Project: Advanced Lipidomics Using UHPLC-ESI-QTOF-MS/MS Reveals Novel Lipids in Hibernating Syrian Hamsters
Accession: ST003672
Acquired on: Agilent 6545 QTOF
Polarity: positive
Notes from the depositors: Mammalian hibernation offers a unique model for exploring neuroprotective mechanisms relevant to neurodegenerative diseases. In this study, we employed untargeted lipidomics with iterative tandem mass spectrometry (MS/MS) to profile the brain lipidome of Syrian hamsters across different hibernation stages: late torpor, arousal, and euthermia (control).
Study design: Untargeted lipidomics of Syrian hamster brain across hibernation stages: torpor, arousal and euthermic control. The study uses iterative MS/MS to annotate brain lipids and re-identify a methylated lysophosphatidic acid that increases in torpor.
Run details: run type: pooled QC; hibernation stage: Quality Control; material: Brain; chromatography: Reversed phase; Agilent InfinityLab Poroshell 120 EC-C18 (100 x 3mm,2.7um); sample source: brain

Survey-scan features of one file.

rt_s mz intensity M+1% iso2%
705 881.565 4.4e3 - -
705 505.390 4.1e3 33 -
705 605.456 3.5e3 46 -
705 628.498 3.2e3 - -
705 653.512 2.7e3 - -
705 241.004 2.4e3 - -
705 728.590 2.2e3 - -
705 419.315 2.1e3 - -
705 870.622 1.9e3 - -
705 391.350 1.9e3 - -
705 213.009 1.9e3 - -
705 699.552 1.3e3 - -
705 268.998 1.3e3 - -
705 430.293 1.3e3 - -
705 639.568 1.3e3 - -
705 554.530 1.1e3 - -
705 449.395 1.1e3 - -
705 508.457 1.1e3 - -
706 647.500 5.3e3 - -
706 850.571 4.6e3 50 -
706 452.394 4.3e3 30 -
706 369.384 3.9e3 - -
706 570.457 3.8e3 41 -
706 600.470 3.2e3 - -
706 896.729 2.6e3 - -
706 385.379 2.3e3 - -
706 856.653 2.2e3 - -
706 625.519 1.9e3 - -
706 469.393 1.7e3 - -
706 410.324 1.6e3 - -
706 711.590 1.4e3 - -
706 586.463 1.4e3 - -
706 435.379 1.3e3 - -
706 684.574 1.2e3 - -
706 558.438 1.1e3 - -
706 479.405 9.8e2 - -
706 732.548 9.8e2 - -
707 482.405 6.8e3 33 -
707 768.588 4.3e3 49 -
707 496.421 3.9e3 - -
707 394.352 3.7e3 27 -
707 770.644 3.0e3 - -
707 793.629 2.8e3 - -
707 579.537 2.7e3 - -
707 350.326 1.4e3 - -
707 385.273 1.1e3 - -
708 589.530 7.7e3 46 -
708 823.569 6.7e3 - -
708 673.517 6.4e3 - -
708 906.556 5.9e3 50 -
708 419.352 4.8e3 - -
708 852.679 3.7e3 - -
708 623.563 2.6e3 - -
708 689.492 2.6e3 - -
708 605.550 2.1e3 - -
708 922.551 2.0e3 - -
708 494.566 1.9e3 - -
708 513.420 1.5e3 - -
708 464.430 1.1e3 - -
709 972.734 4.0e3 - -
709 540.447 3.4e3 - -
709 388.394 2.8e3 - -
709 447.347 2.7e3 - -
709 439.382 2.0e3 - -
709 527.435 1.9e3 - -
709 465.362 1.9e3 - -
710 794.604 6.5e3 - -
710 649.516 5.8e3 - -
710 651.534 3.1e3 55 -
710 588.564 1.4e3 - -
710 654.602 1.2e3 - -
710 667.602 1.1e3 - -
711 869.681 7.5e3 - -
711 872.728 5.5e3 - -
711 685.586 3.1e3 - -
711 653.550 3.0e3 - -
711 734.575 2.5e3 - -
711 659.407 1.9e3 - -
711 644.494 1.7e3 - -
711 739.622 1.7e3 - -
712 551.503 5.9e3 - -
712 712.598 3.4e3 - -
712 711.603 3.3e3 - -
712 786.602 2.4e3 - -
712 714.588 2.1e3 - -
713 924.716 6.1e3 59 -
713 1604.239 4.7e3 98 -
713 878.662 3.2e3 - -
713 591.495 2.5e3 - -
713 700.571 1.4e3 - -
714 930.661 8.4e3 47 -
714 825.619 7.4e3 - -
714 313.274 3.8e3 - -
714 531.408 3.4e3 - -
714 846.605 3.1e3 61 -
714 882.566 2.8e3 - -
714 870.632 2.7e3 61 -
714 675.532 1.9e3 - -
714 888.646 1.9e3 - -
714 609.593 1.8e3 - -
714 564.430 1.7e3 - -
714 699.593 9.3e2 - -
715 464.358 6.1e3 - -
715 821.664 4.2e3 - -
715 749.531 3.9e3 63 -
715 582.564 3.3e3 - -
715 339.289 3.1e3 - -
715 523.510 2.7e3 - -
715 361.274 2.5e3 - -
715 820.609 1.9e3 - -
715 425.366 1.3e3 - -
715 544.453 1.2e3 - -
716 643.527 7.8e3 - -
716 642.581 5.1e3 50 -
716 522.597 5.1e3 44 -
716 858.623 4.0e3 65 -
716 625.517 3.4e3 - -
716 636.639 2.7e3 - -
716 693.545 1.9e3 - -
716 672.529 1.3e3 - -
717 766.656 8.1e3 51 -
717 647.581 7.1e3 - -
717 771.640 2.2e3 - -
717 785.620 1.8e3 - -
717 694.624 1.2e3 - -
717 725.525 1.2e3 - -
717 157.139 1.0e3 - -
718 581.561 8.0e3 - -
718 917.668 8.0e3 52 -
718 624.615 3.9e3 - -
718 556.442 3.3e3 - -
718 857.650 2.2e3 - -
718 659.509 1.8e3 - -
718 566.558 1.4e3 - -
719 812.615 8.4e3 - -
719 695.676 5.4e3 - -
719 932.676 4.5e3 56 -
719 155.154 4.2e3 - -
719 540.533 3.0e3 - -
719 867.593 1.1e3 - -
719 713.571 1.1e3 - -
719 679.598 9.8e2 - -
720 858.671 8.5e3 55 -
720 796.584 7.5e3 49 -
720 766.573 5.7e3 - -
720 920.637 4.3e3 64 -
720 755.616 4.1e3 - -
720 583.565 4.0e3 - -
720 878.648 3.7e3 - -
720 788.556 2.8e3 54 -
720 826.570 2.7e3 63 -
720 727.585 2.3e3 - -
720 768.663 1.8e3 - -
720 684.568 1.7e3 - -
720 740.638 1.7e3 - -
720 741.639 1.5e3 - -
720 695.630 1.2e3 - -
721 855.705 6.8e3 - -
721 792.590 6.1e3 - -
721 609.585 5.6e3 - -
721 854.599 4.0e3 47 -
721 741.601 3.2e3 - -
721 880.607 2.3e3 50 -
721 753.636 1.5e3 - -
721 753.667 1.4e3 - -
721 715.589 1.4e3 - -
721 754.637 1.3e3 - -
722 550.628 5.0e3 38 -
722 852.585 4.8e3 53 -
722 1062.820 4.0e3 - -
722 892.673 3.9e3 52 -
722 919.668 1.9e3 - -
722 729.609 1.7e3 - -
722 853.718 1.6e3 - -
722 554.542 1.5e3 - -
722 641.545 1.4e3 - -
722 298.346 1.3e3 - -
722 601.474 1.2e3 - -
722 637.587 9.5e2 - -
723 696.650 8.4e3 54 -
723 916.682 6.5e3 - -
723 622.612 3.8e3 - -
723 665.592 2.8e3 - -
723 643.597 2.6e3 - -
723 541.451 1.5e3 - -
723 534.443 1.4e3 - -
723 586.457 1.2e3 - -
724 868.678 8.4e3 - -
724 835.627 7.5e3 - -
724 724.690 5.5e3 50 -
724 764.574 5.3e3 - -
724 685.435 4.5e3 45 -
724 675.533 4.2e3 - -
724 804.653 4.0e3 53 -
724 857.735 3.9e3 - -
724 621.520 3.5e3 49 -
724 894.620 3.2e3 61 -
724 806.684 3.1e3 66 -
724 781.667 2.8e3 67 -
724 1070.826 2.5e3 - -
